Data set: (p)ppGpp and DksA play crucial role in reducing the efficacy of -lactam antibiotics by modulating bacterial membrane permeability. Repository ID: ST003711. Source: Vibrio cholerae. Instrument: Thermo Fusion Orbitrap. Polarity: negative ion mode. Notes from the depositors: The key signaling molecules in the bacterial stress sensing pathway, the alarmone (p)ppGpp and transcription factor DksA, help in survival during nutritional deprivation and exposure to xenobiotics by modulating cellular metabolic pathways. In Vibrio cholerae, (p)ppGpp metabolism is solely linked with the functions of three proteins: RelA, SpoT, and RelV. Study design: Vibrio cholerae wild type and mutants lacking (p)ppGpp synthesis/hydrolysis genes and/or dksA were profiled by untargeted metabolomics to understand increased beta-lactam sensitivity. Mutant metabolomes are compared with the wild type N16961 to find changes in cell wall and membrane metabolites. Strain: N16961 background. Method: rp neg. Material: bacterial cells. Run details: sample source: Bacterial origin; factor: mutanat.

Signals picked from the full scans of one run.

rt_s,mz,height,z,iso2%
95,160.8437,3.2e3,-,-
97,134.8647,2.2e4,-,-
97,226.9093,2.0e4,-,-
97,284.0625,1.8e4,-,-
97,216.8804,1.8e4,-,-
97,245.1144,1.7e4,-,-
97,420.8413,1.4e4,-,-
97,307.8562,1.4e4,-,-
97,280.9893,1.3e4,-,-
97,319.9838,1.1e4,-,-
97,275.9974,9.4e3,-,-
97,173.0090,9.0e3,-,-
97,259.0406,8.5e3,-,-
97,396.8914,5.8e3,-,-
97,394.8911,5.6e3,-,-
97,392.8688,5.3e3,-,-
97,168.8362,5.1e3,-,-
97,209.9269,4.0e3,-,-
97,620.0540,3.9e3,-,-
97,152.9253,3.8e3,-,-
97,391.8879,3.7e3,-,-
97,365.9894,3.4e3,-,-
97,411.8813,3.0e3,-,-
99,169.0118,1.7e4,-,-
99,323.9004,1.1e4,-,-
99,263.9577,9.1e3,-,-
99,275.9062,8.3e3,-,-
99,232.0828,8.0e3,-,-
99,211.9145,5.5e3,-,-
99,342.8250,5.1e3,-,-
99,388.8914,4.5e3,-,-
99,232.9446,4.4e3,-,-
99,217.8502,4.2e3,-,-
99,322.8870,4.1e3,-,-
99,94.9249,3.8e3,-,-
100,189.9315,1.3e4,-,-
100,245.0781,1.0e4,-,-
100,195.9679,8.5e3,-,-
100,187.0248,7.8e3,-,-
100,295.9051,6.2e3,-,-
100,311.0863,4.9e3,-,-
100,186.0020,4.4e3,-,-
100,311.8338,3.3e3,-,-
100,157.8629,3.2e3,-,-
100,165.8943,3.1e3,-,-
100,101.9336,2.8e3,-,-
102,229.8743,3.0e4,-,-
102,289.8856,8.0e3,-,-
102,219.9313,7.3e3,-,-
102,191.9316,4.2e3,-,-
102,155.0097,4.1e3,-,-
104,234.9562,1.9e4,-,-
104,236.9565,1.8e4,-,-
104,264.0740,1.7e4,-,-
104,292.9883,1.5e4,-,-
104,332.9767,1.4e4,-,-
104,135.0505,1.4e4,-,-
104,256.8934,1.4e4,-,-
104,90.9930,1.3e4,-,-
104,143.9353,1.3e4,-,-
104,393.9465,1.2e4,-,-
104,302.9438,1.2e4,-,-
104,415.9288,1.2e4,-,-
104,231.8714,1.1e4,-,-
104,237.9304,1.0e4,-,-
104,273.1207,1.0e4,-,-
104,277.8770,9.8e3,-,-
104,173.0049,9.5e3,-,-
104,304.9441,9.5e3,-,-
104,361.0393,9.1e3,-,-
104,282.9624,8.7e3,-,-
104,198.0268,8.4e3,-,-
104,275.9594,7.8e3,-,-
104,396.8812,7.2e3,-,-
104,410.9370,6.3e3,-,-
104,284.9575,5.5e3,-,-
104,185.9939,5.5e3,-,-
104,321.9648,5.3e3,-,-
104,226.9277,4.6e3,-,-
104,687.1072,4.6e3,-,-
104,102.0276,4.4e3,-,-
104,135.0480,4.2e3,-,-
104,290.8741,3.7e3,-,-
104,359.8712,2.8e3,-,-
106,192.9898,3.8e4,-,-
106,287.9964,2.9e4,-,-
106,171.0078,2.8e4,-,-
106,335.8911,2.2e4,-,-
106,228.9603,2.2e4,-,-
106,260.9774,1.9e4,-,-
106,173.0090,1.4e4,-,-
106,277.9676,1.4e4,-,-
106,213.0129,1.2e4,-,-
106,348.9494,1.0e4,-,-
106,272.9578,1.0e4,-,-
106,194.9868,9.8e3,-,-
106,397.9236,9.5e3,-,-
106,254.9902,9.5e3,-,-
106,304.9867,9.4e3,-,-
106,286.0561,8.9e3,-,-
106,337.9125,8.8e3,-,-
106,316.9992,8.7e3,-,-
106,262.9744,8.3e3,-,-
106,264.9893,7.5e3,-,-
106,372.9315,5.8e3,-,-
106,370.9311,5.6e3,-,-
106,318.9878,4.6e3,-,-
106,350.9493,4.2e3,-,-
106,288.8770,4.0e3,-,-
106,617.2252,3.5e3,-,-
106,257.9548,3.5e3,-,-
108,275.8798,2.7e4,-,-
108,196.0227,2.6e4,-,-
108,288.1203,1.3e4,-,-
108,244.1304,6.6e3,-,-
108,231.9436,5.8e3,-,-
108,290.9931,5.4e3,-,-
108,307.8960,4.9e3,-,-
108,292.8703,4.5e3,-,-
109,135.9018,2.1e4,-,-
109,91.0142,1.6e4,-,-
109,208.9346,9.9e3,-,-
109,231.0987,6.9e3,-,-
109,163.9287,6.3e3,-,-
109,150.0420,4.4e3,-,-
111,160.0614,1.4e4,-,-
111,177.0404,5.7e3,-,-
111,327.8593,5.1e3,-,-
111,372.0703,3.4e3,-,-
111,304.8695,3.2e3,-,-
113,236.9296,2.4e4,-,-
113,172.9622,2.3e4,-,-
113,337.8538,1.1e4,-,-
113,90.9954,1.0e4,-,-
113,276.9783,9.3e3,-,-
113,322.9220,6.9e3,-,-
113,345.8855,5.8e3,-,-
113,312.9492,5.6e3,-,-
113,287.8713,5.6e3,-,-
113,174.9594,5.6e3,-,-
113,373.9193,4.8e3,-,-
113,261.9520,4.7e3,-,-
113,212.8847,4.3e3,-,-
113,317.8849,4.1e3,-,-
113,156.8947,3.9e3,-,-
115,305.9318,3.9e4,-,-
115,275.8454,2.6e4,-,-
115,252.9968,2.4e4,-,-
115,277.9369,2.4e4,-,-
115,250.9787,2.3e4,-,-
115,161.0091,2.0e4,-,-
115,277.8424,1.9e4,-,-
115,231.0147,1.8e4,-,-
115,327.9137,1.7e4,-,-
115,335.8566,1.5e4,-,-
115,296.9149,1.5e4,-,-
115,244.9618,1.4e4,-,-
115,248.9834,1.2e4,-,-
115,395.9011,1.1e4,-,-
115,214.9286,1.0e4,-,-
115,355.9141,9.6e3,-,-
115,262.9347,8.9e3,-,-
115,133.0505,8.5e3,-,-
115,285.8742,8.4e3,-,-
115,136.8629,8.4e3,-,-
115,377.8963,8.4e3,-,-
115,145.9416,7.5e3,-,-
115,260.9340,7.5e3,-,-
115,301.9375,7.0e3,-,-
115,376.8538,6.3e3,-,-
115,279.8396,6.1e3,-,-
115,212.9807,6.0e3,-,-
115,282.9161,5.3e3,-,-
115,204.9731,4.7e3,-,-
115,267.9689,4.6e3,-,-
116,159.0298,2.2e4,-,-
116,272.9608,1.1e4,-,-
116,326.9612,6.6e3,-,-
116,367.9066,5.6e3,-,-
116,388.8913,5.3e3,-,-
116,340.9477,4.4e3,-,-
116,106.9435,3.9e3,-,-
118,554.1237,1.4e4,-,-
118,153.8685,4.7e3,-,-
118,160.8926,4.7e3,-,-
118,188.8613,3.6e3,-,-
118,189.8614,2.5e3,-,-
120,245.8949,2.7e4,-,-
120,102.9486,1.2e4,-,-
120,141.8679,7.8e3,-,-
120,416.8469,7.6e3,-,-
120,286.9084,5.3e3,-,-
120,330.8993,5.1e3,-,-
120,396.8912,5.1e3,-,-
120,377.8441,5.0e3,-,-
120,155.8655,3.8e3,-,-
120,250.9210,3.3e3,-,-
120,213.8831,3.3e3,-,-
120,266.8509,3.3e3,-,-
120,215.1289,3.0e3,-,-
